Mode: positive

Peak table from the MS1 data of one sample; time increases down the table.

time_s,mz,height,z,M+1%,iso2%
4,118.943,8.1e0,-,-,-
5,113.969,5.8e1,-,-,-
6,102.090,1.3e1,-,-,-
8,102.095,1.1e1,-,-,-
9,135.952,1.2e1,-,-,-
11,158.010,1.6e1,-,-,-
11,195.920,9.1e0,-,-,-
12,113.966,5.6e1,1,16,-
13,186.960,2.2e1,-,-,-
14,117.940,2.8e1,-,-,-
15,118.956,1.2e1,-,-,-
16,143.961,2.1e1,-,-,-
18,102.092,1.5e1,-,-,-
18,107.953,1.4e1,-,-,-
18,114.971,1.2e1,-,-,-
20,111.972,7.1e0,-,-,-
22,135.945,1.6e1,-,-,-
24,145.935,2.5e1,-,-,-
26,140.961,8.1e0,-,-,-
26,143.965,1.9e1,-,-,-
26,139.967,1.6e1,-,-,-
27,159.970,7.6e0,-,-,-
27,155.011,1.4e1,-,-,-
27,258.881,8.2e0,-,-,-
29,241.886,7.2e0,-,-,-
29,139.024,7.1e0,-,-,-
30,142.963,9.1e0,-,-,-
30,130.971,3.8e1,-,-,-
30,155.008,9.3e0,-,-,-
31,113.967,4.9e1,-,-,-
31,128.955,3.6e1,-,-,-
32,145.938,2.0e1,-,-,-
33,158.966,6.0e1,-,-,-
33,114.969,1.1e1,-,-,-
34,118.945,1.8e1,-,-,-
34,158.004,8.1e0,-,-,-
35,281.070,7.1e0,-,-,-
36,130.969,3.9e1,-,-,-
37,128.953,2.8e1,-,-,-
37,112.958,8.9e0,-,-,-
37,185.982,8.1e0,-,-,-
38,143.965,1.8e1,-,-,-
38,145.933,2.7e1,-,-,-
38,117.936,2.3e1,-,-,-
39,158.964,5.6e1,-,-,-
39,102.092,1.6e1,-,-,-
40,146.168,4.4e1,-,-,-
42,272.945,2.5e1,-,-,-
42,613.883,5.2e1,-,-,-
42,105.008,3.8e1,-,-,-
42,116.989,3.1e1,-,-,-
42,330.858,2.6e1,-,-,-
42,645.862,2.5e1,-,-,-
42,131.044,2.3e1,-,-,-
42,682.840,2.1e1,-,-,-
42,156.020,2.1e1,-,-,-
42,145.947,1.9e1,-,-,-
43,524.913,6.1e1,-,-,-
43,100.029,5.1e1,-,-,-
43,215.920,4.8e1,-,-,-
43,612.898,4.4e1,-,-,-
43,496.917,3.9e1,-,-,-
43,611.907,3.8e1,-,-,-
43,133.001,3.6e1,-,-,-
43,117.952,3.4e1,-,-,-
43,297.951,2.9e1,-,-,-
43,110.267,2.7e1,-,-,-
43,482.858,2.7e1,-,-,-
43,263.938,2.6e1,-,-,-
43,186.968,2.0e1,-,-,-
43,242.007,3.6e1,-,-,-
43,115.992,3.1e1,-,-,-
43,674.831,2.9e1,-,-,-
43,152.040,2.8e1,-,-,-
43,127.030,2.3e1,-,-,-
43,497.914,2.2e1,-,-,-
43,447.834,1.6e1,-,-,-
43,599.829,1.2e1,-,-,-
44,149.956,2.9e1,-,-,-
44,558.859,2.5e1,-,-,-
44,443.886,2.5e1,-,-,-
44,267.935,1.7e1,-,-,-
46,578.785,6.0e1,-,-,-
46,1183.509,4.0e1,-,-,-
47,192.917,4.7e1,-,-,-
47,1278.427,5.1e1,-,-,-
47,1108.500,4.7e1,-,-,-
47,1320.458,4.4e1,-,-,-
47,1086.526,4.1e1,-,-,-
48,950.580,5.4e1,-,-,-
48,1424.393,4.4e1,-,-,-
48,1157.496,3.7e1,-,-,-
48,1296.428,3.5e1,-,-,-
51,120.068,4.2e1,-,-,-
51,570.824,2.9e1,-,-,-
51,434.915,1.6e1,-,-,-
51,149.068,5.5e1,-,-,-
51,247.064,2.8e1,-,-,-
53,252.976,3.6e1,-,-,-
53,114.975,1.6e1,-,-,-
54,166.921,1.8e1,-,-,-
55,117.077,4.7e1,-,-,-
56,106.052,1.4e1,-,-,-
56,109.030,3.7e1,-,-,-
56,503.213,3.5e1,-,-,-
56,115.046,2.7e1,-,-,-
56,448.183,2.5e1,-,-,-
56,177.065,1.9e1,-,-,-
57,837.150,6.0e1,-,-,-
57,115.041,3.1e1,-,-,-
57,157.014,2.0e1,-,-,-
57,143.043,1.7e1,-,-,-
57,1190.438,1.5e1,-,-,-
57,805.187,3.3e1,-,-,-
57,134.050,3.2e1,-,-,-
57,631.160,3.1e1,-,-,-
57,219.103,2.6e1,-,-,-
58,476.180,5.7e1,1,36,-
58,146.096,4.4e1,-,-,-
58,428.040,2.1e1,-,-,-
59,157.018,3.1e1,-,-,-
59,531.069,2.5e1,-,-,-
59,553.069,1.8e1,-,-,-
61,113.969,1.8e1,-,-,-
61,210.945,1.7e1,-,-,-
61,321.973,1.6e1,-,-,-
61,261.051,1.5e1,-,-,-
61,175.128,1.1e1,-,-,-
61,102.056,1.6e1,-,-,-
62,159.954,7.4e0,-,-,-
63,116.069,1.3e1,-,-,-
63,205.951,3.1e1,-,-,-
63,348.068,2.4e1,-,-,-
63,333.969,1.1e1,-,-,-
63,130.974,9.1e0,-,-,-
65,189.041,1.5e1,-,-,-
65,143.035,1.0e1,-,-,-
66,113.965,2.1e1,-,-,-
66,277.968,5.5e1,-,-,-
66,337.089,9.4e0,-,-,-
67,118.090,6.0e1,-,-,-
67,157.013,2.9e1,-,-,-
67,115.046,1.8e1,-,-,-
67,141.961,2.6e1,-,-,-
68,139.037,9.1e0,-,-,-
68,128.036,9.0e0,-,-,-
68,102.093,1.7e1,-,-,-
68,152.057,9.1e0,-,-,-
69,325.048,2.4e1,-,-,-
70,247.052,4.0e1,-,-,-
70,276.126,3.5e1,-,-,-
70,129.021,1.4e1,-,-,-
70,171.026,8.1e0,-,-,-
71,128.954,2.2e1,-,-,-
71,101.025,1.0e1,-,-,-
71,114.977,9.1e0,-,-,-
73,148.063,2.7e1,-,-,-
73,143.959,1.4e1,-,-,-
73,130.970,1.8e1,-,-,-
73,365.116,1.5e1,-,-,-
74,184.083,8.1e0,-,-,-
74,118.944,7.1e0,-,-,-
74,127.044,1.1e1,-,-,-
75,158.967,2.9e1,-,-,-
75,174.079,9.1e0,-,-,-
75,133.063,8.1e0,-,-,-
75,152.064,3.0e1,-,-,-
75,193.929,9.9e0,-,-,-
76,148.065,2.1e1,-,-,-
77,141.962,4.4e1,-,-,-
77,115.049,1.5e1,-,-,-
77,145.965,1.5e1,-,-,-
78,308.101,4.2e1,-,-,-
78,145.968,2.4e1,-,-,-
78,189.126,1.1e1,-,-,-
78,281.051,1.0e1,-,-,-
78,136.064,4.2e1,-,-,-
78,130.967,1.6e1,-,-,-
79,277.040,4.3e1,-,-,-
79,161.096,3.7e1,-,-,-
80,276.130,7.1e0,-,-,-
81,130.971,2.4e1,-,-,-
82,113.964,2.6e1,-,-,-
82,104.111,2.1e1,-,-,-
82,222.061,1.6e1,-,-,-
82,114.974,1.1e1,-,-,-
82,307.036,1.0e1,-,-,-
83,158.964,3.4e1,-,-,-
83,189.041,2.2e1,-,-,-
83,115.041,1.2e1,-,-,-
84,129.027,1.1e1,-,-,-
85,104.056,2.6e1,-,-,-
85,263.021,1.8e1,-,-,-
85,135.032,7.1e0,-,-,-
86,104.053,2.5e1,-,-,-
86,117.941,1.2e1,-,-,-
87,102.092,1.2e1,-,-,-
87,145.935,9.1e0,-,-,-
87,203.055,1.0e1,-,-,-
88,125.026,6.0e1,1,14,-
